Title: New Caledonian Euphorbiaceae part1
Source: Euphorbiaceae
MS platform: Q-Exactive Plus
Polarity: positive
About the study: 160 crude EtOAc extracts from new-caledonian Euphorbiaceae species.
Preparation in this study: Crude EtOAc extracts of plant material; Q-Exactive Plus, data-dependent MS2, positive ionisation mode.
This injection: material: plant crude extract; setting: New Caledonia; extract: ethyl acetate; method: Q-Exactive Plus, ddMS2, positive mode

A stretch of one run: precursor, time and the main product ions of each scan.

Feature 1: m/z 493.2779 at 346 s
**s, above 50% of base peak** 313.162
**w, below 15%** 109.101,314.165,391.207

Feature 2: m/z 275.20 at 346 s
**s, above 50% of base peak** 105.070,119.086,133.101,147.117,275.200
**m, 15-50%** 55.055,67.055,81.070,91.055,93.070

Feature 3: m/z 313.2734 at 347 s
**s, above 50% of base peak** 57.070,71.086
**m, 15-50%** 57.034,69.070,81.070,83.086,85.102,95.086,109.101
**w, below 15%** 67.055

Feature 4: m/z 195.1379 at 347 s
**s, above 50% of base peak** 67.055,81.070,93.070,95.086,135.117
**m, 15-50%** 81.034,83.050,107.086,133.101,159.116

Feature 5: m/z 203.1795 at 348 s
**s, above 50% of base peak** 95.086,105.070,133.101,147.117,203.179
**m, 15-50%** 81.070,107.086,109.101,119.086,161.132

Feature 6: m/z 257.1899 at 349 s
**s, above 50% of base peak** 121.101
**m, 15-50%** 107.086,119.086,135.080,143.085,157.101,173.132,199.148,257.190
**w, below 15%** 95.086

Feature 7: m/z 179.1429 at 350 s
**s, above 50% of base peak** 67.055,79.055,81.070,95.086,179.143
**m, 15-50%** 83.050,91.055,93.070,97.065,119.086

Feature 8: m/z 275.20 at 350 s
**s, above 50% of base peak** 105.070,119.086,133.101,147.117,275.200
**m, 15-50%** 69.070,81.070,91.055,93.070,107.086

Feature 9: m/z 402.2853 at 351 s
**s, above 50% of base peak** 125.096
**m, 15-50%** 64.062,67.055,79.055,81.070,83.050,107.086
**w, below 15%** 55.055,57.071,95.086

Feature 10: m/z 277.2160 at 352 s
**s, above 50% of base peak** 81.070,93.070,107.086,121.101,135.117
**m, 15-50%** 67.055,71.086,79.055,95.086,149.132

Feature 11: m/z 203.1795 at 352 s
**s, above 50% of base peak** 95.086,109.101,147.117,203.179
**m, 15-50%** 81.070,105.070,107.086,119.086,121.101,133.101

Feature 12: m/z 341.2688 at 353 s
**s, above 50% of base peak** 55.055,69.070,81.070,83.086,95.086,97.102
**m, 15-50%** 57.071,67.055,109.101,133.101

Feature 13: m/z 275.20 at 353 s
**s, above 50% of base peak** 91.055,105.070,119.086,133.101,147.117,275.200
**m, 15-50%** 69.070,81.070,93.070,107.086

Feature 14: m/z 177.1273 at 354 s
**s, above 50% of base peak** 177.127
**m, 15-50%** 121.101
**w, below 15%** 69.070,81.070,83.086,93.070,95.086,107.086,109.101,135.117

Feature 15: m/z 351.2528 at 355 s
**s, above 50% of base peak** 57.070,67.055,81.070,85.065,93.070,95.086,107.086,133.101,147.117,259.205

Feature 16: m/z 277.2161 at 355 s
**s, above 50% of base peak** 93.070,107.086
**m, 15-50%** 67.055,79.055,81.070,95.086,121.101,135.117,149.132,277.216

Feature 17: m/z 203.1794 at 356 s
**s, above 50% of base peak** 109.101,147.117,203.179
**m, 15-50%** 81.070,95.086,105.070,107.086,119.085,133.101,161.133

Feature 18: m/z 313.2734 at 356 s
**s, above 50% of base peak** 57.071,71.086
**m, 15-50%** 57.034,69.070,81.070,83.086,85.102,95.086,109.101
**w, below 15%** 67.055

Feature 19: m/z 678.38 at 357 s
**s, above 50% of base peak** 515.319,678.374
**m, 15-50%** 516.322
**w, below 15%** 347.095

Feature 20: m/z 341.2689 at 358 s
**s, above 50% of base peak** 69.071,81.070,83.086,95.086,97.102
**m, 15-50%** 55.055,57.071,67.055,109.102,133.101

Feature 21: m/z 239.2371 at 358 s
**s, above 50% of base peak** 57.071,71.086,95.086
**m, 15-50%** 67.055,69.071,81.070,83.086,85.102,109.101
**w, below 15%** 55.055

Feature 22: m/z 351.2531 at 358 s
**s, above 50% of base peak** 81.070,93.070,95.086,107.086,119.086,133.101,135.117,147.117,161.132,259.206

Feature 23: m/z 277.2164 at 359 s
**s, above 50% of base peak** 67.055,79.055,81.034,81.070,93.070,107.086
**m, 15-50%** 69.071,95.049,133.101,277.216

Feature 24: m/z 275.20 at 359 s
**s, above 50% of base peak** 91.055,105.070,119.086,133.101,147.117,275.200
**m, 15-50%** 81.070,93.070,107.086,145.101

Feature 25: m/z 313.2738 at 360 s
**s, above 50% of base peak** 57.071,71.086
**m, 15-50%** 57.034,69.070,81.070,83.086,85.102,95.086,109.101
**w, below 15%** 67.055

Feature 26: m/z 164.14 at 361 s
**s, above 50% of base peak** 113.964,164.143
**w, below 15%** 72.938,90.948,108.045,131.974

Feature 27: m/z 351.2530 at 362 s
**s, above 50% of base peak** 67.055,81.070,93.070,107.086,119.086,121.101,133.101,147.116,161.132,259.205

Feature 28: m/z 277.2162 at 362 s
**s, above 50% of base peak** 79.055,81.070,93.070,107.086,137.060
**m, 15-50%** 67.055,69.070,95.086,121.101,135.117

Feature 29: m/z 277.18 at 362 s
**s, above 50% of base peak** 81.070,93.070,107.086,137.060
**m, 15-50%** 67.055,69.070,79.055,95.086,121.101,135.117

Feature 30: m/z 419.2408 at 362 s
**s, above 50% of base peak** 317.172
**w, below 15%** 137.060,235.976,318.176,335.183

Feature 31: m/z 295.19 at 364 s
**s, above 50% of base peak** 67.055,69.070,81.034,81.070,93.070,95.050,95.086,107.086,137.060,151.112

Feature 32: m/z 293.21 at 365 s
**s, above 50% of base peak** 67.055,81.070,95.086
**m, 15-50%** 69.070,79.055,93.070,107.086,109.101,121.101,293.211

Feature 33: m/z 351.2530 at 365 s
**s, above 50% of base peak** 67.055,81.070,93.070,95.086,119.086,133.101,135.117,147.117,161.132,259.205

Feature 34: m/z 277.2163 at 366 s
**s, above 50% of base peak** 79.055,81.070,93.070,107.086,137.060
**m, 15-50%** 67.055,95.086,121.101,135.117,277.216

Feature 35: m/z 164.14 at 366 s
**s, above 50% of base peak** 113.964,164.143
**m, 15-50%** 72.938,131.974
**w, below 15%** 90.948

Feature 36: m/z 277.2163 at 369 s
**s, above 50% of base peak** 79.055,93.070,107.086,121.101,135.117
**m, 15-50%** 67.055,81.070,95.086,109.101,149.132

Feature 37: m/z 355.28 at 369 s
**s, above 50% of base peak** 67.055,81.070,95.086,109.101
**m, 15-50%** 69.070,83.086,93.070,97.102,121.101,123.117

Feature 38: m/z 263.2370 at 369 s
**s, above 50% of base peak** 67.055,81.070,95.086,109.101
**m, 15-50%** 93.070,121.101,123.117,133.101,245.226,263.236

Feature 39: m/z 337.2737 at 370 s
**s, above 50% of base peak** 67.055,69.070,81.070,95.086
**m, 15-50%** 57.034,83.086,93.070,97.102,109.101,123.117

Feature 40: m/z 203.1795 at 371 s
**s, above 50% of base peak** 95.086,203.179
**m, 15-50%** 81.070,105.070,107.086,109.101,119.086,133.101,147.117,161.132

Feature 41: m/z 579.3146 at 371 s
**s, above 50% of base peak** 579.313
**w, below 15%** 67.055,69.070,81.070,95.086,105.070,109.102,133.101,330.668,477.420

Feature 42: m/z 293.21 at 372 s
**s, above 50% of base peak** 137.096
**m, 15-50%** 57.071,67.055,79.055,81.070,85.065,93.070,95.049,95.086,107.086

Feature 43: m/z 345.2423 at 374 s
**s, above 50% of base peak** 95.086,109.101,131.085,145.101,159.117,173.132,239.179,267.210
**m, 15-50%** 83.086,107.086

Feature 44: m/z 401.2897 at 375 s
**s, above 50% of base peak** 57.071,71.086,85.102,95.086,97.029
**m, 15-50%** 67.055,81.070,83.086,109.101,283.264

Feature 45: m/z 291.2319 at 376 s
**s, above 50% of base peak** 79.055,81.070,93.070,107.086,121.101,135.117,149.133
**m, 15-50%** 67.055,95.086,133.101

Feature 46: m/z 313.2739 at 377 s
**s, above 50% of base peak** 57.071,71.086
**m, 15-50%** 57.034,67.055,69.070,81.070,83.086,85.102,95.086,109.101

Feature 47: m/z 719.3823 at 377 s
**s, above 50% of base peak** 515.318,719.380
**w, below 15%** 389.107,516.323

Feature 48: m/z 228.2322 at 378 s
**s, above 50% of base peak** 228.232
**m, 15-50%** 88.076
**w, below 15%** 57.071,69.070,71.086,74.061,85.102,102.092,109.101,116.107

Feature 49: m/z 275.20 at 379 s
**s, above 50% of base peak** 81.070,91.055,93.070,95.086,105.070,119.086,133.101,147.117,275.200
**m, 15-50%** 107.086

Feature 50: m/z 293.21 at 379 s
**s, above 50% of base peak** 67.055,79.055,81.070,93.070,95.086,107.086,121.101,137.096
**m, 15-50%** 94.073,136.120

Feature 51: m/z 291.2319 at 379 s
**s, above 50% of base peak** 93.070,107.086,121.101,135.117
**m, 15-50%** 67.055,79.055,81.070,95.086,133.101,149.132

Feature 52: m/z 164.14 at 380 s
**s, above 50% of base peak** 113.964,164.143
**m, 15-50%** 72.938,131.974
**w, below 15%** 90.948

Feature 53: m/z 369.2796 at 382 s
**s, above 50% of base peak** 69.070,81.070,93.070,95.086,107.086,109.101,121.101,323.273
**m, 15-50%** 123.117,159.117

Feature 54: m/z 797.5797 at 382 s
**s, above 50% of base peak** 223.144
**m, 15-50%** 297.181,317.222
**w, below 15%** 64.088,98.097,154.123,180.138,224.148,241.155,360.227

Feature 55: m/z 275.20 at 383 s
**s, above 50% of base peak** 105.070,119.086,133.101,147.117,275.201
**m, 15-50%** 81.070,91.055,95.086,145.101,159.117

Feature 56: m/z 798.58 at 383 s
**s, above 50% of base peak** 223.144
**m, 15-50%** 224.147,297.181,317.222
**w, below 15%** 98.097,154.123,180.138,241.154,318.225,360.228

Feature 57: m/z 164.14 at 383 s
**s, above 50% of base peak** 113.964,164.143
**m, 15-50%** 72.938,131.974
**w, below 15%** 90.948

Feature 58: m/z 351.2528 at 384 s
**s, above 50% of base peak** 67.055,81.070,93.070,95.086,107.086,119.086,133.101,135.117,147.117,259.206

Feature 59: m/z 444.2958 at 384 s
**s, above 50% of base peak** 125.096
**m, 15-50%** 67.055,79.055,81.070,83.050,107.086
**w, below 15%** 55.055,57.034,69.070,95.086

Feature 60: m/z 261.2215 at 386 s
**s, above 50% of base peak** 79.055,81.070,93.070,95.086,107.086,121.101,135.117,149.132,243.210,261.221

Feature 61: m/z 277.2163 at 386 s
**s, above 50% of base peak** 79.055,93.070,107.086,135.117
**m, 15-50%** 67.055,69.070,81.070,95.086,121.101,149.132

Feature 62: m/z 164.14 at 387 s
**s, above 50% of base peak** 113.964,164.143
**m, 15-50%** 131.974
**w, below 15%** 72.938,90.948

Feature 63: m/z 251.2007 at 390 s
**s, above 50% of base peak** 67.055,81.070,95.086
**m, 15-50%** 73.047,91.058,93.070,109.101,121.101,123.117,135.117

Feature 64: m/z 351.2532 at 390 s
**s, above 50% of base peak** 63.930,67.055,81.070,93.070,107.086,119.086,121.101,133.101,147.117,161.132

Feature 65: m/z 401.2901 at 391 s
**s, above 50% of base peak** 57.071,71.086,85.102,95.086
**m, 15-50%** 67.055,81.034,81.070,83.086,85.029,109.102

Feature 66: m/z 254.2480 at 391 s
**s, above 50% of base peak** 69.070,83.086,97.102
**m, 15-50%** 57.071,71.086,81.070,95.086,100.076,121.101,135.117

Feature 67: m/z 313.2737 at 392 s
**s, above 50% of base peak** 57.071,71.086
**m, 15-50%** 57.034,69.070,81.070,83.086,85.102,95.086,109.101
**w, below 15%** 67.055

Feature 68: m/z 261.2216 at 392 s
**s, above 50% of base peak** 79.055,81.070,93.070,95.086,107.086,121.101,135.117,149.133,243.211,261.221

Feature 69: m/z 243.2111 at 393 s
**s, above 50% of base peak** 243.210
**m, 15-50%** 121.101,131.086,133.101,145.101,147.117,159.117,161.132,173.132,187.148

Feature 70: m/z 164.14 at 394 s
**s, above 50% of base peak** 113.964,164.143
**m, 15-50%** 131.974
**w, below 15%** 72.938,90.948,107.086,140.984

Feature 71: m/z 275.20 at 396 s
**s, above 50% of base peak** 91.055,105.070,119.086,133.101,147.117,275.201
**m, 15-50%** 81.070,93.070,95.086,145.101

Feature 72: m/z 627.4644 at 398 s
**s, above 50% of base peak** 57.071,67.055,81.070,85.065,93.070,95.086,107.086,109.101
**m, 15-50%** 79.055,133.101

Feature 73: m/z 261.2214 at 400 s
**s, above 50% of base peak** 79.055,81.070,93.070,107.086,121.101
**m, 15-50%** 67.055,95.086,135.117,149.132,261.221

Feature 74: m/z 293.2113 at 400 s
**s, above 50% of base peak** 137.096
**m, 15-50%** 67.055,81.070,95.086
**w, below 15%** 57.071,85.065,93.070,95.049,109.101,151.112

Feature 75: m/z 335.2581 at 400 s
**s, above 50% of base peak** 67.055,81.070,93.070,95.086
**m, 15-50%** 57.034,79.055,107.086,109.101,121.101,135.117

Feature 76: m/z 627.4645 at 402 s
**s, above 50% of base peak** 57.071,67.055,81.070,85.065,93.070,95.086,107.086,109.101
**m, 15-50%** 79.055,133.101

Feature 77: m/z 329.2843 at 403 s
**s, above 50% of base peak** 69.070,81.070,95.086,107.086,109.101,121.101,135.117,147.117,159.117,161.132

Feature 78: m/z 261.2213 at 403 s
**s, above 50% of base peak** 79.055,81.070,93.070,107.086,121.101,135.117
**m, 15-50%** 67.055,95.086,149.132,261.221

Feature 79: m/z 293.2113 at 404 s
**s, above 50% of base peak** 137.096
**m, 15-50%** 57.071,67.055,81.070,95.086
**w, below 15%** 85.065,93.070,95.050,107.086,109.101

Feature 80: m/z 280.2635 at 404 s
**s, above 50% of base peak** 67.055,81.070,95.086
**m, 15-50%** 55.055,69.070,83.086,93.070,97.101,109.101,123.117

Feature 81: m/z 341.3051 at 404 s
**s, above 50% of base peak** 57.071,71.086
**m, 15-50%** 57.034,67.055,69.070,81.070,83.086,85.102,95.086,109.101

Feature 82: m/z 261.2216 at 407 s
**s, above 50% of base peak** 79.055,81.071,93.071,107.086,121.102
**m, 15-50%** 67.055,95.086,135.117,149.133,261.222

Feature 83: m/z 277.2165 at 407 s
**s, above 50% of base peak** 79.055,93.070,107.086,121.101,135.117
**m, 15-50%** 67.055,69.071,81.070,95.086,149.132

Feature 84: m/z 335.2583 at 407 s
**s, above 50% of base peak** 67.055,81.070,95.086
**m, 15-50%** 57.034,79.055,93.070,107.086,109.102,121.102,135.117

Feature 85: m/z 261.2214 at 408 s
**s, above 50% of base peak** 79.055,81.071,93.070,95.086,107.086,121.102
**m, 15-50%** 67.055,135.117,149.133,261.222

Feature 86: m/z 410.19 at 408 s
**s, above 50% of base peak** 161.983,169.016,186.019,189.006,218.009,231.016,245.032
**m, 15-50%** 175.998,179.037,336.161

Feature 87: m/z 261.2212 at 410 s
**s, above 50% of base peak** 79.055,81.070,93.070,107.086,121.101,135.117
**m, 15-50%** 67.055,95.086,149.132,261.221

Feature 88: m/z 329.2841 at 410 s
**s, above 50% of base peak** 81.070,95.086,107.086,109.101,121.101,135.117,147.117,161.132
**m, 15-50%** 119.086,133.101

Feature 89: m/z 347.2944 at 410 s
**s, above 50% of base peak** 81.070,93.070,95.086,107.086,109.101,119.086,121.101,133.101,135.117,149.133

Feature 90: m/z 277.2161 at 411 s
**s, above 50% of base peak** 79.055,93.070,107.086,121.101,135.117
**m, 15-50%** 67.055,81.070,95.086,109.101,149.132

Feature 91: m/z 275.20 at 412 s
**s, above 50% of base peak** 81.070,91.054,105.070,119.086,133.101,147.117,275.200
**m, 15-50%** 93.070,95.086,145.101

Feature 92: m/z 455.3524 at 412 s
**s, above 50% of base peak** 189.164,207.174,229.159
**m, 15-50%** 215.143,231.174,233.154,247.169,437.342
**w, below 15%** 119.086,133.101

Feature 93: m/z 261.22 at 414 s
**s, above 50% of base peak** 81.070,93.070,95.086,107.086,121.101,135.117,243.211,261.221
**m, 15-50%** 79.055,149.132

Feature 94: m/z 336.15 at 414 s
**s, above 50% of base peak** 157.016,174.990,189.006
**m, 15-50%** 155.000,169.016,170.995,185.011,191.001,203.021,225.042

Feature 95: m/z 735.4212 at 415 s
**s, above 50% of base peak** 457.232
**m, 15-50%** 735.419
**w, below 15%** 253.080,441.237,458.235,499.244,513.259,514.264,679.355

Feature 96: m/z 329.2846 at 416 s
**s, above 50% of base peak** 81.071,95.086,109.102
**m, 15-50%** 69.071,107.086,119.086,121.101,133.102,147.117,161.132

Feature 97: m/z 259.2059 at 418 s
**s, above 50% of base peak** 175.148
**m, 15-50%** 69.071,85.065,119.086,133.101,145.101,159.117,161.133,201.164,259.206

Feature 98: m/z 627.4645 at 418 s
**s, above 50% of base peak** 57.071,67.055,81.070,85.065,93.070,95.086,107.086,109.101
**m, 15-50%** 79.055,133.101

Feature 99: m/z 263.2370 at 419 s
**s, above 50% of base peak** 67.055,81.070,95.086,109.101
**m, 15-50%** 69.070,93.070,121.101,123.117,133.101,263.237

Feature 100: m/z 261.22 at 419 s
**s, above 50% of base peak** 69.070,81.070,93.070,95.086,107.086,109.101,121.101,176.151,243.211,261.221

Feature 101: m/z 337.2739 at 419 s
**s, above 50% of base peak** 67.055,69.070,81.070,95.086,109.101
**m, 15-50%** 55.055,57.034,83.086,93.070,123.117

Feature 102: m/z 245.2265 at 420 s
**s, above 50% of base peak** 81.070,95.086,121.101,133.101,147.117,161.132,175.148,245.226
**m, 15-50%** 93.070,119.086

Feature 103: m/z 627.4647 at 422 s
**s, above 50% of base peak** 57.071,67.055,81.070,93.070,95.086,107.086,109.102
**m, 15-50%** 79.055,85.065,133.101

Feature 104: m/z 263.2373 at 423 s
**s, above 50% of base peak** 67.055,81.070,95.086,109.101
**m, 15-50%** 69.070,93.070,121.101,123.117,133.101,263.237

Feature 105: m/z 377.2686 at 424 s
**s, above 50% of base peak** 67.055,79.055,81.070,93.070,95.086,107.086,121.101,135.117
**m, 15-50%** 109.101,149.132

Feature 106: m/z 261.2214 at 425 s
**s, above 50% of base peak** 81.070,93.070,95.086,107.086,121.101,135.117
**m, 15-50%** 67.055,79.055,149.132,261.221

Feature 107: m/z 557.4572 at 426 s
**s, above 50% of base peak** 67.055,69.071,81.070,95.086,105.070,109.101,119.086,161.133,557.457
**m, 15-50%** 133.101

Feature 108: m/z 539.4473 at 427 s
**s, above 50% of base peak** 67.055,81.071,95.086,109.102,145.101,185.133,187.148,201.164
**m, 15-50%** 131.086,199.149

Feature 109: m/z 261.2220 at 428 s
**s, above 50% of base peak** 81.070,93.070,95.086,107.086,121.101,135.117,243.211,261.221
**m, 15-50%** 79.055,145.101

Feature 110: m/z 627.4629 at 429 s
**s, above 50% of base peak** 57.071,67.055,81.070,93.070,95.086,107.086,109.102
**m, 15-50%** 85.065,121.101,131.086

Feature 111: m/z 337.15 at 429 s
**s, above 50% of base peak** 171.011,176.985,191.001
**m, 15-50%** 156.996,159.011,179.016,181.032,185.027,187.006,193.032

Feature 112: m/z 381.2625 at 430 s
**s, above 50% of base peak** 67.055,81.070,95.086,105.070
**m, 15-50%** 79.055,93.070,107.086,109.101,121.101,135.117

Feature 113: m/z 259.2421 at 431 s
**s, above 50% of base peak** 95.086,107.086,109.101,121.101,149.132,163.148,189.164,203.179,259.242
**m, 15-50%** 81.070

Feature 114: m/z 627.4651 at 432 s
**s, above 50% of base peak** 67.055,81.070,93.070,95.086,107.086,109.101
**m, 15-50%** 57.071,79.055,105.070,133.101

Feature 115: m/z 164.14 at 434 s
**s, above 50% of base peak** 113.964,164.143
**m, 15-50%** 72.938,131.974
**w, below 15%** 90.948

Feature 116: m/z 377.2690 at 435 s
**s, above 50% of base peak** 67.055,79.055,81.070,93.070,95.086,107.086,121.101,135.117
**m, 15-50%** 109.101,149.132

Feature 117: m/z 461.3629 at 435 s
**s, above 50% of base peak** 69.070,81.070,83.086,95.086,97.102,109.101,137.060,177.091
**m, 15-50%** 139.075,167.070

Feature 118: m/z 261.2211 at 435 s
**s, above 50% of base peak** 79.055,81.070,93.070,107.086,121.101
**m, 15-50%** 67.055,95.086,135.117,149.132,261.221
